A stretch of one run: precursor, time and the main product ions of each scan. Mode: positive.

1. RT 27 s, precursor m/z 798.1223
peak 132.046 30, peak 132.082 46, peak 159.092 27, peak 160.076 868, peak 161.078 164, peak 177.103 999, peak 178.105 159, peak 622.037 62

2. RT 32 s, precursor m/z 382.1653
peak 84.960 74, peak 120.081 28, peak 138.023 70, peak 156.034 97, peak 174.044 89, peak 184.028 999, peak 185.031 61, peak 192.054 22, peak 202.039 983, peak 203.040 67
peak 220.049 350, peak 283.096 177, peak 284.101 24, peak 301.107 47

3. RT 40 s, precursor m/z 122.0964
peak 77.039 413, peak 78.041 28, peak 79.055 276, peak 95.049 194, peak 103.054 699, peak 104.058 69, peak 105.045 193, peak 105.070 999, peak 106.049 20, peak 106.073 109

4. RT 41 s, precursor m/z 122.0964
peak 77.039 563, peak 78.042 38, peak 79.054 427, peak 80.058 84, peak 95.050 197, peak 103.054 844, peak 104.058 97, peak 105.045 179, peak 105.070 999, peak 106.073 87

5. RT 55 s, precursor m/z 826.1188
peak 188.070 450, peak 189.076 49, peak 205.097 157, peak 249.057 21, peak 622.029 999, peak 623.031 121

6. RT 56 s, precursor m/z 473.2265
peak 72.081 36, peak 116.071 115, peak 195.077 643, peak 196.083 52, peak 197.133 37, peak 223.071 999, peak 224.075 164, peak 294.143 112, peak 295.149 30, peak 322.142 116

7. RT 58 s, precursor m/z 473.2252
peak 72.081 53, peak 86.062 27, peak 110.073 24, peak 116.070 117, peak 117.071 22, peak 122.060 32, peak 151.053 25, peak 155.083 25, peak 161.072 49, peak 166.050 37
peak 195.076 596, peak 196.082 110, peak 213.093 32, peak 215.144 29, peak 223.071 999, peak 224.076 69, peak 241.081 28, peak 294.145 114, peak 312.161 30, peak 322.140 83
peak 323.137 43, peak 326.143 22

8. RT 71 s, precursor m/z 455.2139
peak 94.060 29, peak 116.071 153, peak 117.073 29, peak 120.046 50, peak 129.107 31, peak 133.078 35, peak 149.076 32, peak 161.071 102, peak 166.046 43, peak 167.055 35
peak 195.077 724, peak 196.077 48, peak 223.071 999, peak 224.073 109, peak 232.143 57, peak 294.144 154, peak 322.141 62

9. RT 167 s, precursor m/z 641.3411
peak 72.081 115, peak 127.086 138, peak 136.073 73, peak 157.098 73, peak 162.052 52, peak 173.090 66, peak 191.119 42, peak 197.128 85, peak 206.117 264, peak 207.122 51
peak 216.102 75, peak 217.156 138, peak 233.127 110, peak 234.111 213, peak 235.144 361, peak 244.097 247, peak 251.143 63, peak 256.162 81, peak 261.123 999, peak 262.123 151
peak 329.181 77, peak 360.194 187, peak 377.144 44, peak 477.276 58, peak 478.270 61, peak 495.284 58, peak 602.018 61, peak 639.781 47

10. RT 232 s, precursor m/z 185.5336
peak 84.960 127, peak 118.042 85, peak 137.024 155, peak 138.007 65, peak 147.009 235, peak 152.062 164, peak 155.057 44, peak 156.016 111, peak 160.031 55, peak 165.020 552
peak 174.026 999, peak 181.063 147, peak 182.068 55, peak 183.029 55

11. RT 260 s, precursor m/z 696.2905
peak 271.060 999, peak 272.064 189, peak 273.066 57, peak 309.009 84, peak 310.007 23, peak 327.017 58, peak 345.030 41, peak 363.039 115, peak 364.043 34, peak 579.057 308
peak 580.060 94, peak 581.071 27, peak 597.067 169, peak 598.077 42, peak 640.190 22

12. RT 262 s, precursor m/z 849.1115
peak 271.061 625, peak 309.010 182, peak 310.014 51, peak 327.018 189, peak 339.272 103, peak 345.027 420, peak 345.103 50, peak 346.034 80, peak 363.039 244, peak 364.046 64
peak 464.284 999, peak 465.288 256, peak 482.303 108, peak 565.058 50, peak 579.061 717, peak 580.069 218, peak 581.072 57, peak 597.071 500, peak 598.071 190

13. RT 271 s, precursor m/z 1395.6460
peak 103.036 41, peak 109.028 126, peak 127.039 172, peak 145.051 35, peak 163.058 56, peak 169.051 211, peak 170.056 34, peak 177.040 37, peak 177.163 26, peak 187.059 55
peak 211.058 83, peak 229.071 466, peak 230.074 36, peak 289.093 999, peak 290.096 187, peak 291.100 45, peak 421.347 64, peak 422.350 45, peak 439.361 187, peak 440.363 60
peak 457.363 88, peak 597.382 34, peak 615.399 41, peak 616.390 31, peak 1311.779 36

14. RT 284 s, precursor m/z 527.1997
peak 147.118 79, peak 161.138 37, peak 201.162 37, peak 211.148 41, peak 243.079 43, peak 285.123 36, peak 303.119 36, peak 355.264 130, peak 393.211 777, peak 394.212 180
peak 401.092 43, peak 411.128 36, peak 411.221 999, peak 412.223 370, peak 413.230 41, peak 429.230 590, peak 430.233 255, peak 447.239 427, peak 448.246 92, peak 465.256 173
peak 491.179 164, peak 492.178 43, peak 509.184 281, peak 510.201 36, peak 524.332 45, peak 525.286 34, peak 527.198 807

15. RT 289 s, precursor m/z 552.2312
peak 85.030 32, peak 107.087 55, peak 109.099 34, peak 126.021 44, peak 181.123 38, peak 201.168 37, peak 215.181 50, peak 301.240 55, peak 305.147 34, peak 393.209 54
peak 395.226 906, peak 396.231 207, peak 411.220 111, peak 413.236 996, peak 414.242 287, peak 426.320 125, peak 427.321 38, peak 429.229 61, peak 431.247 317, peak 432.252 102
peak 493.191 999, peak 494.196 171, peak 495.184 37, peak 496.197 45, peak 511.204 691, peak 512.209 205, peak 529.215 40, peak 550.341 38

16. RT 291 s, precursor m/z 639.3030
peak 124.076 85, peak 191.120 39, peak 209.129 104, peak 275.141 46, peak 285.122 61, peak 301.155 715, peak 302.160 103, peak 303.132 39, peak 303.161 44, peak 328.142 53
peak 329.150 229, peak 330.150 64, peak 353.152 45, peak 371.159 37, peak 384.161 37, peak 385.173 36, peak 401.171 124, peak 413.169 183, peak 429.165 999, peak 430.171 291
peak 431.182 748, peak 432.187 169, peak 516.235 450, peak 517.238 161, peak 591.278 51, peak 602.009 42, peak 621.287 40, peak 639.304 409

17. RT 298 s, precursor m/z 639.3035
peak 148.002 48, peak 288.150 55, peak 301.155 999, peak 302.159 168, peak 321.144 68, peak 330.152 48, peak 395.257 49, peak 401.175 91, peak 429.170 182, peak 431.182 181
peak 432.185 81, peak 603.282 48, peak 639.301 67

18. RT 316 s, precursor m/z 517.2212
peak 142.938 999, peak 144.934 52, peak 261.033 96, peak 277.014 50, peak 279.040 75, peak 280.049 48, peak 293.019 63, peak 335.027 52, peak 395.224 46, peak 397.270 117
peak 481.089 175, peak 500.237 57, peak 500.751 68, peak 517.221 70

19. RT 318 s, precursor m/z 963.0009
peak 129.056 174, peak 423.365 263, peak 441.370 292, peak 445.139 288, peak 507.128 999, peak 508.137 200

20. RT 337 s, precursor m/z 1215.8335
peak 805.528 24, peak 821.523 37, peak 822.531 22, peak 823.540 999, peak 824.544 541, peak 825.548 149, peak 826.546 29

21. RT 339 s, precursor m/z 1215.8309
peak 413.266 37, peak 435.249 588, peak 436.251 105, peak 465.255 32, peak 805.522 24, peak 819.509 866, peak 820.512 999, peak 821.520 912, peak 822.525 430, peak 823.526 161
peak 824.518 83, peak 825.525 447, peak 826.527 255, peak 827.531 62, peak 828.511 22, peak 837.518 45, peak 838.516 21, peak 839.524 23, peak 1211.788 22

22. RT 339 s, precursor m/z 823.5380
peak 355.262 192, peak 373.274 230, peak 413.265 325, peak 414.270 95, peak 429.240 678, peak 430.241 294, peak 431.245 313, peak 433.219 121, peak 435.249 755, peak 436.253 160
peak 436.339 128, peak 447.241 191, peak 465.259 294, peak 466.259 192, peak 617.366 91, peak 617.882 109, peak 624.372 647, peak 624.871 660, peak 625.372 233, peak 625.872 101
peak 626.375 91, peak 626.875 126, peak 632.849 155, peak 805.527 131, peak 819.497 165, peak 820.504 587, peak 821.520 999, peak 823.540 414

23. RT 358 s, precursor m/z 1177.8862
peak 339.269 64, peak 357.279 999, peak 358.283 279, peak 359.286 38, peak 375.290 199, peak 376.293 52, peak 393.300 24, peak 767.582 33, peak 785.593 168, peak 786.596 92
peak 787.600 25

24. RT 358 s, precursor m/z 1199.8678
peak 415.283 999, peak 416.286 265, peak 417.289 40, peak 433.293 124, peak 434.297 33, peak 807.574 189, peak 808.578 102, peak 809.581 29

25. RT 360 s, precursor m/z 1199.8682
peak 413.267 50, peak 415.283 999, peak 416.286 265, peak 417.289 42, peak 433.293 129, peak 434.297 35, peak 807.575 191, peak 808.578 107, peak 809.581 29

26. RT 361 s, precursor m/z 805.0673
peak 357.280 221, peak 358.281 50, peak 413.267 680, peak 414.270 190, peak 415.282 999, peak 416.285 208, peak 417.288 20, peak 433.293 141, peak 434.296 25, peak 608.420 31
peak 608.921 22

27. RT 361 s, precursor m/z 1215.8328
peak 429.236 79, peak 431.253 89, peak 432.253 32, peak 435.249 32, peak 437.266 31, peak 447.244 83, peak 448.253 25, peak 449.257 31, peak 627.391 21, peak 819.504 37
peak 820.508 42, peak 821.526 458, peak 822.529 290, peak 823.538 999, peak 824.543 531, peak 825.539 170, peak 827.539 22, peak 829.565 21

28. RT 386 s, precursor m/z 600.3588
peak 498.354 37, peak 559.327 217, peak 560.335 125, peak 561.351 67, peak 577.343 999, peak 578.345 349, peak 579.346 61, peak 585.326 36, peak 595.351 397, peak 596.354 125
peak 597.358 40

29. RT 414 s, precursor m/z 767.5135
peak 177.116 40, peak 767.515 999

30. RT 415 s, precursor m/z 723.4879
peak 327.192 29, peak 723.486 999

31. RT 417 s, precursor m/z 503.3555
peak 397.246 54, peak 398.245 16, peak 415.254 113, peak 416.254 31, peak 433.262 116, peak 434.267 31, peak 451.274 121, peak 452.276 47, peak 453.282 17, peak 501.345 11
peak 503.356 999

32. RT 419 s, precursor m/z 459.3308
peak 457.329 186, peak 459.330 999

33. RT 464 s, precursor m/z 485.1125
peak 225.065 74, peak 283.047 64, peak 301.065 64, peak 485.116 999

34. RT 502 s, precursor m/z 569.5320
peak 313.284 54, peak 551.521 131, peak 552.532 58, peak 569.535 999

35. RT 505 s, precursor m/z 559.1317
peak 73.047 14, peak 149.046 13, peak 167.055 15, peak 184.889 11, peak 207.030 17, peak 223.063 72, peak 224.060 16, peak 225.059 58, peak 226.046 25, peak 227.044 16
peak 266.999 11, peak 268.005 23, peak 268.999 28, peak 281.051 33, peak 282.052 20, peak 283.046 14, peak 285.013 19, peak 287.006 41, peak 299.060 31, peak 300.067 16
peak 301.063 51, peak 302.064 18, peak 355.070 37, peak 356.074 40, peak 357.069 83, peak 359.064 16, peak 375.082 14, peak 559.131 999

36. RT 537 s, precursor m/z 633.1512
peak 223.065 88, peak 224.064 28, peak 225.045 51, peak 267.004 18, peak 267.994 20, peak 269.001 37, peak 281.051 25, peak 282.051 39, peak 283.262 36, peak 285.005 35
peak 287.006 40, peak 288.003 22, peak 299.062 32, peak 301.059 33, peak 302.064 21, peak 311.296 44, peak 343.018 31, peak 355.069 82, peak 356.071 68, peak 357.071 171
peak 358.071 40, peak 359.038 24, peak 361.027 18, peak 371.104 19, peak 372.095 22, peak 373.096 19, peak 431.091 20, peak 633.151 999

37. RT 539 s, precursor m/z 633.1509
peak 73.048 27, peak 149.044 20, peak 223.064 49, peak 224.067 19, peak 225.059 45, peak 227.040 27, peak 268.997 25, peak 281.052 26, peak 282.052 18, peak 283.052 33
peak 285.010 34, peak 286.012 24, peak 287.008 40, peak 298.085 18, peak 299.062 56, peak 300.064 26, peak 301.061 41, peak 343.015 30, peak 355.072 80, peak 356.071 60
peak 357.070 170, peak 358.071 50, peak 359.032 18, peak 360.035 24, peak 361.025 20, peak 371.096 22, peak 373.103 23, peak 633.150 999

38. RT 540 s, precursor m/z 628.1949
peak 73.047 140, peak 149.044 89, peak 207.032 119, peak 223.063 552, peak 224.064 145, peak 225.044 150, peak 266.999 203, peak 268.001 53, peak 268.996 57, peak 281.052 188
peak 282.050 54, peak 285.011 400, peak 286.013 59, peak 287.011 56, peak 297.083 105, peak 299.062 434, peak 300.062 91, peak 301.061 60, peak 341.019 129, peak 355.070 999
peak 356.072 394, peak 357.069 174, peak 359.028 205, peak 360.030 85, peak 371.100 237, peak 372.104 67, peak 373.100 74, peak 429.089 86

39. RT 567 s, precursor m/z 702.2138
peak 73.047 82, peak 149.044 104, peak 207.033 58, peak 223.062 336, peak 224.066 66, peak 225.044 185, peak 267.000 126, peak 281.053 163, peak 285.010 264, peak 286.009 79
peak 297.083 155, peak 299.063 377, peak 300.062 134, peak 341.017 268, peak 342.019 60, peak 355.070 999, peak 356.070 400, peak 357.068 180, peak 359.029 337, peak 360.026 97
peak 361.028 105, peak 371.099 271, peak 372.098 86, peak 373.092 85, peak 429.087 242, peak 430.089 95, peak 431.088 108, peak 445.121 72

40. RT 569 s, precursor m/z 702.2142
peak 73.049 71, peak 149.044 117, peak 167.056 76, peak 223.065 465, peak 225.044 145, peak 281.051 246, peak 282.051 59, peak 285.011 167, peak 286.010 93, peak 297.082 139
peak 299.062 433, peak 300.064 80, peak 301.058 58, peak 341.017 198, peak 342.019 88, peak 355.070 999, peak 356.070 324, peak 357.066 189, peak 359.028 380, peak 360.031 92
peak 361.030 71, peak 371.099 205, peak 372.103 84, peak 373.091 56, peak 429.090 220, peak 430.089 95, peak 431.087 68, peak 445.121 78

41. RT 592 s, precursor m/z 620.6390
peak 125.992 32, peak 186.965 29, peak 269.937 29, peak 287.947 30, peak 289.942 55, peak 290.926 42, peak 291.939 39, peak 329.958 30, peak 331.955 142, peak 333.950 34
peak 349.963 28, peak 351.961 104, peak 352.944 33, peak 353.956 45, peak 373.967 35, peak 393.970 200, peak 395.966 42, peak 413.977 146, peak 415.972 131, peak 455.988 168
peak 457.983 66, peak 475.994 253, peak 477.990 396, peak 478.991 55, peak 540.006 999, peak 541.008 115, peak 558.018 307, peak 559.021 35

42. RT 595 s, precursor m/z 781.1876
peak 223.064 83, peak 224.065 36, peak 226.043 28, peak 281.053 34, peak 282.051 32, peak 285.010 67, peak 286.009 31, peak 287.007 25, peak 297.082 32, peak 299.063 71
peak 300.063 60, peak 301.061 49, peak 341.010 24, peak 343.015 34, peak 355.070 143, peak 356.069 121, peak 357.069 185, peak 358.071 50, peak 359.027 46, peak 360.031 60
peak 361.028 44, peak 371.101 27, peak 372.100 28, peak 373.097 40, peak 429.092 39, peak 431.086 46, peak 447.118 25, peak 781.188 999

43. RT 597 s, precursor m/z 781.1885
peak 223.064 41, peak 224.065 29, peak 225.060 19, peak 281.048 29, peak 283.047 19, peak 285.013 28, peak 299.062 67, peak 300.061 31, peak 301.059 42, peak 341.023 25
peak 343.018 22, peak 355.071 154, peak 356.071 109, peak 357.067 142, peak 358.068 36, peak 359.030 51, peak 359.067 20, peak 360.032 24, peak 361.025 27, peak 371.102 49
peak 372.101 33, peak 373.097 58, peak 416.042 22, peak 417.044 26, peak 429.086 19, peak 430.093 19, peak 431.083 30, peak 781.187 999

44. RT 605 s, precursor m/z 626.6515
peak 190.901 112, peak 208.917 28, peak 223.067 31, peak 282.052 31, peak 284.811 30, peak 289.945 52, peak 291.013 30, peak 371.103 29, peak 393.966 36, peak 394.973 48
peak 413.975 48, peak 415.984 32, peak 456.996 52, peak 476.994 56, peak 477.988 29, peak 478.996 48, peak 480.001 40, peak 540.003 103, peak 541.010 155, peak 542.011 62
peak 559.023 91, peak 560.028 61, peak 622.028 73, peak 623.033 999, peak 623.968 58, peak 624.032 939, peak 625.032 56

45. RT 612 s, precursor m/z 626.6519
peak 190.903 109, peak 267.002 35, peak 289.941 28, peak 299.071 42, peak 311.298 22, peak 355.070 72, peak 393.985 27, peak 394.958 23, peak 395.973 49, peak 396.974 32
peak 415.962 25, peak 457.996 22, peak 475.988 32, peak 477.003 47, peak 478.000 39, peak 478.990 85, peak 540.011 53, peak 541.010 181, peak 542.015 109, peak 559.018 57
peak 623.032 999, peak 623.523 23, peak 624.030 600, peak 625.040 102

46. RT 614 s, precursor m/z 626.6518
peak 190.903 73, peak 223.067 28, peak 225.042 23, peak 247.928 27, peak 285.010 27, peak 312.294 22, peak 355.069 71, peak 356.068 28, peak 393.965 28, peak 394.969 32
peak 414.979 36, peak 415.985 25, peak 416.977 24, peak 457.001 45, peak 476.990 32, peak 477.992 40, peak 478.994 78, peak 479.998 26, peak 540.002 32, peak 541.008 108
peak 542.007 85, peak 559.018 35, peak 560.022 39, peak 622.021 65, peak 623.032 999, peak 623.379 25, peak 624.030 683, peak 625.036 62

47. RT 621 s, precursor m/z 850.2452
peak 190.900 51, peak 207.032 45, peak 223.065 230, peak 225.046 47, peak 266.999 50, peak 268.001 51, peak 281.054 166, peak 285.010 123, peak 297.083 101, peak 298.078 53
peak 299.061 341, peak 300.064 92, peak 341.016 157, peak 342.017 78, peak 355.070 999, peak 356.069 313, peak 357.066 176, peak 359.030 188, peak 360.033 69, peak 361.022 59
peak 371.102 403, peak 372.105 141, peak 373.098 53, peak 415.039 59, peak 429.089 319, peak 430.092 91, peak 431.084 53, peak 445.121 149

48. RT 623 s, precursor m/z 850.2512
peak 149.044 62, peak 167.056 43, peak 223.063 223, peak 224.063 57, peak 225.045 76, peak 267.001 85, peak 281.052 130, peak 285.009 147, peak 297.083 74, peak 299.063 318
peak 300.061 70, peak 341.018 125, peak 342.020 52, peak 355.070 999, peak 356.071 394, peak 357.068 191, peak 358.067 49, peak 359.029 249, peak 360.030 97, peak 361.026 58
peak 371.100 361, peak 372.102 140, peak 373.093 77, peak 415.037 41, peak 429.089 260, peak 430.092 104, peak 445.120 104, peak 446.120 46

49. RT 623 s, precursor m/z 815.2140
peak 73.046 58, peak 147.067 62, peak 149.044 288, peak 167.056 121, peak 207.033 61, peak 221.084 240, peak 225.042 189, peak 239.096 346, peak 240.097 57, peak 266.997 79
peak 281.051 268, peak 282.051 84, peak 285.008 176, peak 299.062 543, peak 300.064 124, peak 301.061 69, peak 341.020 156, peak 344.978 77, peak 355.070 999, peak 356.071 338
peak 357.068 269, peak 358.070 55, peak 359.028 190, peak 400.985 96, peak 415.037 209, peak 416.036 85, peak 417.035 68, peak 418.995 86

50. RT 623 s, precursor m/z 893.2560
peak 149.044 65, peak 167.056 58, peak 221.087 77, peak 223.065 167, peak 225.056 59, peak 239.096 130, peak 281.050 192, peak 285.012 134, peak 297.084 62, peak 299.062 353
peak 300.063 90, peak 301.061 59, peak 341.020 124, peak 355.070 999, peak 356.071 400, peak 357.067 221, peak 358.070 88, peak 359.028 311, peak 360.027 108, peak 361.029 73
peak 371.102 281, peak 372.102 100, peak 373.087 69, peak 415.040 75, peak 429.086 294, peak 430.090 84, peak 445.123 127, peak 503.110 59

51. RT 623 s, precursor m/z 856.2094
peak 223.065 122, peak 224.063 106, peak 225.041 61, peak 225.062 56, peak 281.048 84, peak 285.008 93, peak 286.015 69, peak 287.008 70, peak 299.059 146, peak 300.062 113
peak 301.059 87, peak 343.018 59, peak 355.069 361, peak 356.071 248, peak 357.067 319, peak 358.071 204, peak 359.029 142, peak 359.073 73, peak 360.032 97, peak 361.026 93
peak 371.103 88, peak 372.099 97, peak 373.100 117, peak 374.099 70, peak 375.091 63, peak 429.089 69, peak 431.086 121, peak 856.208 999

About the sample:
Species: Acinonyx jubatus
Mass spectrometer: maXis
Health: healthy
Material: feces
Treatment: Special Beef diet
Project: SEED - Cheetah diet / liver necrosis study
